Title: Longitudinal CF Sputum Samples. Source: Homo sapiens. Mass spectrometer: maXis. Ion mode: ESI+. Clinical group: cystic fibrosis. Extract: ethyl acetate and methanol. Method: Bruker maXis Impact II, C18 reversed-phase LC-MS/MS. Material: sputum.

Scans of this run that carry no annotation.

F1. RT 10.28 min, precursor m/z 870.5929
86.098   7
146.982   15
184.072   100
279.226   4
284.303   4
493.378   5
558.500   4
667.626   5
688.577   4
689.561   5
689.602   7
691.602   5
811.567   9
813.588   14
815.600   8
816.612   4
868.678   5
870.592   100

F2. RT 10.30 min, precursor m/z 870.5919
83.096   5
86.098   6
146.984   6
164.995   4
184.073   64
185.078   6
306.988   6
409.221   4
689.599   4
691.642   5
811.499   4
811.555   14
813.569   18
814.577   12
815.589   16
868.604   4
868.659   7
870.592   100

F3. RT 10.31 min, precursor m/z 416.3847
123.119   6
136.101   5
150.095   22
151.096   7
152.101   5
162.111   6
181.084   8
184.074   13
208.131   5
239.120   7
239.153   5
259.173   5
269.946   4
271.132   6
331.292   7
351.296   5
374.111   4
416.389   100

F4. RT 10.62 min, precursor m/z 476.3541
99.046   10
111.041   10
123.043   13
151.074   9
153.056   8
192.049   31
217.191   10
251.047   100
269.056   16
307.108   52
308.121   12
333.137   10
363.168   13
406.311   9
458.342   71
459.346   11
460.334   9
474.351   9

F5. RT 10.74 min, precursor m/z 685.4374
168.060   9
184.069   9
238.252   16
250.249   100
251.254   14
264.269   35
268.262   11
268.295   10
369.197   11
401.208   9
403.205   8
413.376   9
488.475   22
506.485   10
559.325   9
669.541   10
683.536   20
685.430   96

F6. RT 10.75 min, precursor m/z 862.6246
146.984   20
184.073   67
264.268   69
282.282   13
502.497   18
520.509   100
521.509   34
522.511   8
675.545   6
676.536   7
800.534   7
801.533   9
844.608   24
845.613   10
858.601   11
859.606   9
860.614   16
862.632   8

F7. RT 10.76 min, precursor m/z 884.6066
184.074   58
248.201   4
255.129   5
256.290   4
282.280   6
322.016   4
437.216   4
451.300   4
538.517   10
539.526   11
556.531   13
557.532   4
558.538   6
584.234   6
633.509   4
701.544   4
827.537   4
884.607   100

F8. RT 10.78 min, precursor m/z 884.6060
81.071   2
123.045   2
145.103   2
149.133   2
184.073   19
225.186   2
283.016   2
349.200   2
395.161   2
452.227   2
538.521   8
539.511   3
556.521   10
557.533   5
816.584   5
880.704   3
882.720   3
884.607   100

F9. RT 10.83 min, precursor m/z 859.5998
146.981   4
184.073   22
252.269   5
264.267   81
265.270   8
282.280   7
490.494   3
502.495   21
503.497   6
504.512   3
520.508   100
521.511   26
675.525   4
799.517   3
844.614   24
845.613   6
856.705   3
859.599   5

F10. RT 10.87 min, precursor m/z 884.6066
141.094   1
184.072   12
185.078   1
186.075   1
355.167   1
421.204   1
538.509   1
880.714   1
881.714   1
882.715   1
884.605   100

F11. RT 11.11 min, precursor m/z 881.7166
184.073   100
185.077   12
186.074   3
878.705   9
879.697   8

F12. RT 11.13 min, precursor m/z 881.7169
86.097   5
153.166   2
184.073   100
185.076   20
557.529   2
877.685   2
878.686   6
878.743   5
879.704   8

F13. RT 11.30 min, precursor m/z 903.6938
137.056   6
175.107   11
184.074   100
185.062   7
248.983   6
264.994   8
277.189   8
293.204   6
431.354   7
520.510   15
521.513   8
696.681   6
841.616   8
900.576   15
901.567   9
901.616   10
901.693   14
903.691   16

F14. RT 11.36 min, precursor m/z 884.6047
184.072   4
546.525   1
870.633   1
880.689   1
884.606   100

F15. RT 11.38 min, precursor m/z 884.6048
184.072   6
185.076   1
880.707   1
884.605   100

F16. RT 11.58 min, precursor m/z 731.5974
95.086   2
97.101   2
98.987   4
122.096   3
123.043   3
124.087   2
184.073   100
305.250   2
337.273   14
338.282   2
339.287   15
340.316   2
365.297   2
392.291   3
588.555   3
589.566   8
590.547   3
669.559   2

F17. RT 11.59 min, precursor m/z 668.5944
83.011   7
98.061   8
113.059   8
123.044   12
132.102   6
184.077   8
186.127   7
203.181   10
213.032   6
264.260   11
295.067   6
305.137   7
325.158   7
337.183   7
361.118   7
407.279   6
630.373   14
668.598   100

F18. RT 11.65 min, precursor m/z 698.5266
135.080   6
146.978   26
184.071   23
219.210   8
253.106   8
255.117   6
264.266   12
267.053   7
321.135   6
339.286   13
392.252   6
492.472   9
507.265   6
514.460   100
515.471   24
638.449   75
639.447   39
698.521   8

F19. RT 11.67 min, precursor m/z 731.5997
111.113   2
151.147   4
169.160   2
184.072   100
185.074   5
307.293   6
337.276   13
338.277   4
339.290   19
340.289   3
341.293   3
367.326   2
390.267   3
461.279   3
589.548   7
591.566   2
729.620   2
731.601   3

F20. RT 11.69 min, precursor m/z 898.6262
124.053   8
125.002   7
135.115   6
184.075   15
335.072   6
366.366   8
415.220   6
417.244   6
463.298   6
614.437   7
792.602   6
830.558   7
831.572   9
839.602   12
840.601   10
841.611   13
896.638   8
898.626   100

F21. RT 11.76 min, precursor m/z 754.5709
147.116   4
184.072   43
330.283   4
339.286   6
363.291   14
364.293   8
389.302   31
390.310   6
612.550   6
613.555   11
614.557   6
709.379   18
709.513   9
710.381   59
711.378   100
712.374   48
713.389   11
754.570   4

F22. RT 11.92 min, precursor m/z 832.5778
135.119   3
146.978   8
184.074   100
185.080   5
186.072   2
189.157   3
647.498   4
649.508   11
650.515   6
652.610   3
737.549   2
771.500   10
773.522   4
774.502   3
774.525   3
775.508   4
830.563   10
832.589   10

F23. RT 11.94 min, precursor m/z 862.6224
146.983   10
184.073   100
185.078   10
252.269   7
264.267   57
284.292   11
302.309   9
490.365   6
502.440   8
502.497   9
520.512   50
521.512   37
522.521   20
523.524   18
540.530   34
541.535   9
844.607   6
860.613   10

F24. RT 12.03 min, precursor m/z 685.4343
123.081   4
133.099   3
139.078   4
167.074   4
184.076   4
197.152   3
235.095   4
235.134   3
267.117   5
286.146   3
337.165   3
404.357   3
498.276   4
552.333   3
553.337   4
667.461   4
683.650   4
685.436   100

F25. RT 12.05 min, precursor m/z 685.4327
95.061   4
97.062   4
138.064   4
183.132   4
184.069   4
195.097   6
209.082   4
221.118   5
223.097   5
293.168   6
324.082   4
353.155   5
367.170   6
399.169   4
410.242   5
422.393   4
683.529   7
685.435   100

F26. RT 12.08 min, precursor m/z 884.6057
86.095   7
109.063   3
154.057   3
184.073   30
229.163   5
313.160   3
377.201   3
425.218   4
451.268   4
552.357   4
615.303   4
678.584   4
766.575   6
816.583   6
825.554   9
881.698   4
882.694   3
884.603   100

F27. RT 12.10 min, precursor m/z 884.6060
103.050   6
105.092   5
111.046   5
146.985   5
176.100   5
184.074   56
185.070   4
253.173   4
285.141   4
348.155   4
364.022   4
427.212   6
682.501   4
702.523   6
757.518   6
882.472   6
882.729   5
884.607   100

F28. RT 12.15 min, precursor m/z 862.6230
146.985   19
184.073   100
264.267   91
265.273   22
502.501   15
520.507   96
521.512   47
522.515   27
523.528   14
540.532   30
676.529   14
733.522   14
792.581   18
793.589   23
796.610   12
805.522   14
846.613   12
858.598   18

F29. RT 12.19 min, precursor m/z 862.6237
146.982   24
184.073   94
252.263   15
264.269   64
265.271   18
282.284   16
503.505   17
520.503   100
521.502   25
522.524   29
540.536   28
541.532   27
733.531   21
792.588   27
794.600   21
844.621   18
859.590   24
860.611   14

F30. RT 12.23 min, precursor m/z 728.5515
121.104   7
125.002   9
146.982   9
164.994   9
184.074   100
337.273   15
339.289   48
341.302   8
361.267   15
542.485   16
543.500   14
545.452   9
587.539   9
589.554   18
638.450   7
666.481   11
667.468   11
725.535   9

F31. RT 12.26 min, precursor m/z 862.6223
146.981   13
184.072   95
264.266   100
282.277   12
490.491   13
504.498   15
520.509   48
521.509   29
522.529   14
540.536   31
541.533   12
733.516   16
792.588   18
795.603   12
796.623   29
844.607   14
845.625   12
858.608   12

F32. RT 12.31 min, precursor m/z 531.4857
118.088   10
123.041   17
131.082   8
151.151   7
165.087   8
191.130   9
195.102   8
255.124   15
264.267   12
267.126   7
307.183   9
319.111   8
339.314   8
346.245   9
365.243   11
445.293   9
529.454   19
531.487   100

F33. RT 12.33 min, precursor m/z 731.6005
184.041   5
184.073   100
265.252   6
307.302   4
337.273   11
338.281   4
339.288   15
340.285   2
381.201   3
392.288   4
524.475   3
589.559   3
590.565   2
591.538   3
669.442   2
728.515   3
728.549   4
731.609   4

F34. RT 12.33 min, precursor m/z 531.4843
121.062   7
125.096   14
137.057   7
179.072   10
207.060   11
283.116   8
291.150   8
305.136   7
341.158   7
363.209   8
401.346   8
403.136   7
403.310   8
443.342   8
529.254   7
529.407   8
529.465   11
531.485   100

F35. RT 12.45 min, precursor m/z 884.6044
146.981   8
184.075   50
185.081   5
253.139   6
437.207   5
449.279   5
506.286   5
559.512   6
619.204   5
641.171   6
677.521   6
700.562   5
745.586   6
761.555   8
817.582   7
824.491   6
827.984   7
884.607   100

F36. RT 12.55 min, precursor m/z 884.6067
95.085   5
153.050   5
184.070   31
255.071   6
371.087   5
437.219   9
445.332   6
511.244   7
521.283   7
537.600   6
604.525   7
679.603   5
730.600   8
809.465   6
816.589   5
821.623   5
881.927   5
884.610   100

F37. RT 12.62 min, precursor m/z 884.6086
95.085   7
184.071   21
185.075   5
237.108   6
253.102   6
270.113   5
283.020   6
297.122   7
379.173   7
493.350   7
509.251   7
639.526   6
820.579   6
881.713   13
882.617   10
882.680   9
882.741   6
884.607   100

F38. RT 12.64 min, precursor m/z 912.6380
86.101   8
146.979   6
157.088   7
184.070   19
279.130   7
283.019   17
398.193   6
520.494   8
574.572   7
575.400   6
586.320   8
725.494   7
742.572   8
743.566   12
766.559   8
857.697   6
909.704   11
912.648   100

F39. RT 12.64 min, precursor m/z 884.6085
168.085   10
184.073   44
251.125   9
283.025   8
292.079   7
309.147   8
343.174   12
351.147   8
439.272   10
502.341   8
599.574   7
701.567   10
772.619   8
817.607   7
881.562   7
881.661   10
882.596   16
884.608   100

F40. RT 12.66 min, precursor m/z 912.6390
184.067   6
213.071   5
237.107   7
283.020   7
370.198   6
379.161   8
427.276   5
439.144   5
503.294   7
515.267   6
523.478   7
575.352   5
632.545   6
742.571   12
746.623   5
747.515   5
846.532   5
912.634   100

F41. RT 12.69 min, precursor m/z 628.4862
123.066   7
139.076   7
151.143   7
169.088   7
225.071   7
237.107   7
240.086   7
249.188   7
253.104   8
266.281   8
313.163   8
359.034   10
431.255   8
461.209   7
464.300   7
560.498   100
561.501   59
562.508   10

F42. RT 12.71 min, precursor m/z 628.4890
97.103   4
119.084   3
133.062   4
211.094   4
221.096   4
222.124   4
268.311   4
285.133   4
309.165   6
311.143   4
317.198   3
351.157   4
366.208   3
493.272   4
496.255   4
560.498   100
561.501   42
562.512   10

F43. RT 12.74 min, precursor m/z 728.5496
93.070   7
146.980   17
181.080   8
184.072   100
185.080   6
237.109   5
264.269   8
279.267   7
280.260   5
337.272   26
339.292   16
351.181   5
361.274   18
362.275   11
560.498   5
589.555   7
668.492   5
669.435   8

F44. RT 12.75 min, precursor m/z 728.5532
123.042   7
135.117   5
146.981   11
184.073   100
185.075   4
211.202   5
337.270   12
338.275   8
339.285   12
361.274   9
362.273   15
364.255   4
523.465   10
545.448   11
667.490   4
668.488   5
669.437   10
670.445   7

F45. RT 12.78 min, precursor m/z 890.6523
184.075   35
223.173   11
237.107   11
252.270   11
264.266   65
265.270   22
282.275   18
353.161   17
443.256   9
530.534   17
531.529   15
548.537   100
549.539   28
560.512   15
872.648   24
886.619   9
887.634   14
888.644   16

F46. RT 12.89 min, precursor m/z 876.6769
184.073   100
193.097   4
310.109   4
426.226   4
534.517   4
554.553   5
690.591   5
691.607   8
809.614   4
815.593   4
816.600   4
817.601   9
818.620   4
872.643   4
872.730   5
873.641   7
874.656   18
876.680   28

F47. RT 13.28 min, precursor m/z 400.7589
174.987   9
180.037   9
184.073   100
185.006   12
185.075   9
189.004   15
193.051   11
195.005   10
197.061   11
203.023   10
209.080   9
211.091   9
221.925   9
242.061   10
275.992   9
335.165   23
336.173   10
352.681   14

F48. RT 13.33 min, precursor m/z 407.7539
124.998   27
163.013   19
181.029   20
184.073   63
191.000   13
201.023   13
311.171   20
327.160   38
329.175   26
333.152   26
335.167   98
336.171   14
337.179   44
347.187   56
351.163   14
353.175   50
355.191   100
356.197   32

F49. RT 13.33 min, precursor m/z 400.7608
95.085   14
153.021   18
174.984   13
184.072   100
185.073   17
237.996   14
256.003   23
258.001   19
274.011   31
294.153   14
311.292   12
312.030   26
333.147   12
335.166   72
337.181   15
353.177   33
355.194   23
359.169   20

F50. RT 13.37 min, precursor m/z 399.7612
181.024   13
184.073   86
216.974   17
256.001   50
274.015   19
283.110   14
312.028   22
313.203   22
319.198   19
321.206   32
331.213   82
333.151   18
335.167   53
337.207   53
339.220   100
340.223   15
355.190   32
357.229   41

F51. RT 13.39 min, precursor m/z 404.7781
124.999   20
163.014   19
184.073   46
216.978   24
255.063   16
319.189   51
321.211   18
327.162   20
332.219   16
333.153   19
335.167   100
336.172   17
337.202   97
339.222   39
343.195   26
353.177   16
355.197   47
357.226   36

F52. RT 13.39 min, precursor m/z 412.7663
125.000   40
163.017   22
184.072   80
255.999   23
312.029   37
319.193   29
321.213   41
329.179   23
331.219   41
333.146   27
335.166   100
337.203   68
338.208   24
339.218   83
347.189   33
351.169   31
355.192   77
357.230   81

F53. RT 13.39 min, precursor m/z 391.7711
184.070   29
216.976   17
264.268   21
313.206   19
319.193   50
320.198   15
331.221   24
337.205   100
339.224   43
340.230   17
343.189   17
355.215   25
355.294   14
357.231   19
359.161   13
361.749   16
371.256   16
372.271   25

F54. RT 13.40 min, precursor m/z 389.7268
125.002   16
184.079   21
213.954   18
216.977   36
252.951   14
258.039   22
299.138   14
319.192   48
331.213   27
337.203   100
339.217   28
340.221   15
355.214   13
357.231   12
358.170   12
361.206   12
361.750   12
370.759   11

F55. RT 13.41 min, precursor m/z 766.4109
184.072   100
185.078   10
186.076   3
577.512   3
627.532   3
707.487   4
762.584   8
763.588   3
763.645   2
764.558   3
766.407   8

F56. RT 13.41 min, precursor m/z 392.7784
180.956   16
192.995   9
210.967   12
216.977   14
240.027   21
313.200   15
319.187   21
321.206   19
331.216   33
332.223   10
337.204   100
338.203   19
339.220   34
343.193   10
355.212   16
357.231   11
361.210   10
370.258   11

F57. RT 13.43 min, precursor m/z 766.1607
120.081   3
184.072   100
185.077   14
186.075   6
448.281   3
628.547   3
670.371   3
736.646   4
747.621   3
752.373   3
758.379   3
761.658   4
761.904   3
762.595   13
762.845   3
763.596   7
764.596   3
766.157   32

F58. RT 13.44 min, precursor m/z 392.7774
104.110   26
136.927   26
163.014   21
184.069   23
201.121   29
216.978   42
228.977   33
264.266   31
313.206   22
319.192   38
321.218   26
331.222   64
337.203   86
338.207   35
339.218   100
349.225   25
355.211   35
357.232   79

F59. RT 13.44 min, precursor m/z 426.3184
86.097   55
95.084   25
110.069   26
123.115   28
129.104   35
184.071   52
216.979   29
321.205   29
335.168   69
337.191   68
339.221   27
343.193   25
353.175   28
355.194   100
356.192   45
361.198   39
396.778   25
417.314   57

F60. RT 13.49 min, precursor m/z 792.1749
104.050   6
184.071   68
185.078   11
352.289   7
366.132   8
526.315   6
603.532   35
604.532   36
604.593   6
605.548   100
606.549   41
607.569   12
761.913   6
788.614   8
789.629   6
789.742   9
790.092   6
790.539   8

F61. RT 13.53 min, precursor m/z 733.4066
118.086   5
184.072   100
185.076   16
186.079   4
201.126   7
339.289   16
340.280   5
401.704   6
551.922   4
571.550   5
589.557   11
589.627   5
641.486   4
711.958   4
728.653   5
729.165   4
731.598   13
733.408   24

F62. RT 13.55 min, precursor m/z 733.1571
129.101   6
184.073   100
215.145   7
302.133   5
337.271   7
339.287   10
340.282   9
496.323   6
586.248   6
589.547   5
590.558   6
605.752   7
630.335   7
649.326   6
666.730   6
689.737   5
730.579   7
733.166   7

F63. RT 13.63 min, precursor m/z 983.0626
150.936   9
173.019   9
467.326   8
483.814   9
603.520   9
674.781   8
708.742   9
725.305   9
783.771   8
815.417   8
827.042   10
838.774   10
839.093   8
842.635   10
922.008   100
923.012   32
924.008   8
969.252   8
